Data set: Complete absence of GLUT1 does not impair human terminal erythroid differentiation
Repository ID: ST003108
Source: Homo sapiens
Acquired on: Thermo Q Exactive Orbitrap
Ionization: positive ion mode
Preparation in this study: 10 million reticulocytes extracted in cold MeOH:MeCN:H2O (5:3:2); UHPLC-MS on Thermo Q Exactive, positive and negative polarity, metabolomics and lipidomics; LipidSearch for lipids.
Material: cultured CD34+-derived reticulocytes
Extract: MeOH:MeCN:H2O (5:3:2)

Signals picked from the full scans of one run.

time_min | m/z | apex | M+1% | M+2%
2.86 | 703.5736 | 3.9e5 | 44 | -
2.94 | 110.0204 | 3.1e5 | - | -
2.97 | 782.5662 | 4.6e5 | 45 | 13
3.08 | 536.1647 | 2.7e6 | 51 | 33
3.11 | 628.1937 | 5.2e5 | 51 | 38
3.13 | 369.3511 | 4.1e5 | 30 | 4
3.13 | 782.5664 | 3.2e5 | - | -
3.23 | 85.0403 | 3.2e5 | - | -
3.29 | 256.2631 | 3.6e5 | 18 | -
3.29 | 776.2312 | 2.7e5 | 69 | 57
3.39 | 99.0558 | 5.2e5 | - | -
3.39 | 113.0713 | 3.0e5 | - | -
3.42 | 123.0793 | 3.4e5 | - | -
3.58 | 413.2658 | 6.5e5 | 26 | 4
3.58 | 391.2838 | 3.9e5 | 28 | -
3.60 | 85.0403 | 1.2e6 | - | -
3.60 | 100.0636 | 5.3e5 | 5 | -
3.60 | 140.0818 | 3.4e5 | - | -
3.60 | 179.0926 | 3.3e5 | 9 | -
3.60 | 72.0690 | 3.2e5 | - | -
3.63 | 81.0454 | 1.2e6 | - | -
3.67 | 367.3355 | 1.4e6 | 30 | 4
3.67 | 85.0767 | 5.8e5 | - | -
3.68 | 385.3459 | 2.8e5 | 31 | 4
3.71 | 74.0972 | 3.8e5 | 6 | -
3.72 | 144.9820 | 4.0e6 | 4 | 45
3.72 | 247.1662 | 2.5e6 | 13 | 1
3.72 | 124.0871 | 1.7e6 | 6 | 1
3.72 | 226.9512 | 1.0e6 | 3 | -
3.72 | 90.9772 | 8.4e5 | 1 | -
3.72 | 102.1281 | 5.1e5 | 6 | -
3.72 | 158.9640 | 5.1e5 | - | -
3.72 | 939.5940 | 4.4e5 | 58 | 22
3.72 | 216.9225 | 3.7e5 | - | -
3.72 | 165.1134 | 3.5e5 | 9 | -
3.72 | 80.9486 | 2.9e5 | - | -
3.72 | 69.0456 | 2.9e5 | - | -
3.73 | 145.1698 | 1.1e6 | 9 | -
3.73 | 230.1398 | 9.5e5 | 14 | -
3.73 | 100.1125 | 9.4e5 | 6 | -
3.73 | 370.2457 | 4.0e5 | - | -
3.73 | 241.2033 | 3.5e5 | - | -
3.76 | 223.9881 | 1.2e6 | - | -
3.76 | 123.0405 | 7.1e5 | 13 | 16
3.76 | 151.0352 | 6.8e5 | 13 | 17
3.76 | 82.5378 | 6.2e5 | - | -
3.76 | 703.5737 | 5.7e5 | 40 | -
3.76 | 291.8901 | 3.8e5 | - | -
3.76 | 132.0407 | 3.5e5 | - | -
3.76 | 782.5675 | 3.2e5 | 55 | -
3.76 | 332.9166 | 3.0e5 | - | -
3.76 | 293.8846 | 2.8e5 | - | -
3.76 | 111.0204 | 6.9e7 | - | -
3.76 | 139.9877 | 2.2e7 | 5 | 41
3.76 | 90.5075 | 2.2e7 | - | -
3.76 | 91.5052 | 8.7e6 | - | -
3.76 | 184.9854 | 8.0e6 | 5 | 39
3.76 | 99.5127 | 6.9e6 | - | -
3.76 | 111.5222 | 6.2e6 | - | -
3.76 | 165.9909 | 4.3e6 | 5 | 42
3.76 | 207.0174 | 4.0e6 | 8 | 37
3.76 | 94.0456 | 3.9e6 | - | -
3.76 | 100.5104 | 2.7e6 | - | -
3.76 | 111.5194 | 2.6e6 | - | -
3.76 | 143.9589 | 2.6e6 | - | -
3.76 | 112.5199 | 2.1e6 | - | -
3.76 | 181.0142 | 1.9e6 | 8 | 36
3.76 | 73.5326 | 1.7e6 | - | -
3.76 | 91.0092 | 1.5e6 | - | -
3.76 | 140.9956 | 1.5e6 | - | -
3.76 | 69.9945 | 1.3e6 | - | -
3.76 | 143.9808 | 1.3e6 | - | -
3.76 | 92.5040 | 1.2e6 | - | -
3.76 | 124.9646 | 1.1e6 | - | -
3.76 | 145.9543 | 9.4e5 | - | -
3.76 | 91.0064 | 8.4e5 | - | -
3.76 | 100.9573 | 8.0e5 | - | -
3.76 | 78.9997 | 6.7e5 | - | -
3.76 | 95.0444 | 6.0e5 | - | -
3.76 | 400.7638 | 5.7e5 | 46 | -
3.76 | 226.0118 | 5.6e5 | - | -
3.76 | 125.9724 | 5.5e5 | - | -
3.76 | 142.9911 | 5.4e5 | - | -
3.76 | 92.0066 | 5.2e5 | - | -
3.76 | 70.9922 | 5.1e5 | - | -
3.76 | 94.5460 | 4.8e5 | - | -
3.76 | 289.8888 | 4.7e5 | - | -
3.76 | 100.0144 | 4.4e5 | - | -
3.76 | 94.5473 | 4.3e5 | - | -
3.76 | 140.9855 | 4.2e5 | - | -
3.76 | 101.5092 | 4.2e5 | - | -
3.76 | 330.9152 | 4.0e5 | - | -
3.76 | 142.9835 | 3.8e5 | - | -
3.76 | 185.9832 | 3.5e5 | - | -
3.76 | 113.5187 | 3.1e5 | - | -
3.76 | 145.9804 | 3.1e5 | - | -
3.76 | 181.9881 | 2.9e5 | - | -
3.76 | 93.5038 | 2.8e5 | - | -
3.77 | 112.0182 | 2.7e7 | - | -
3.77 | 102.0343 | 5.1e6 | - | -
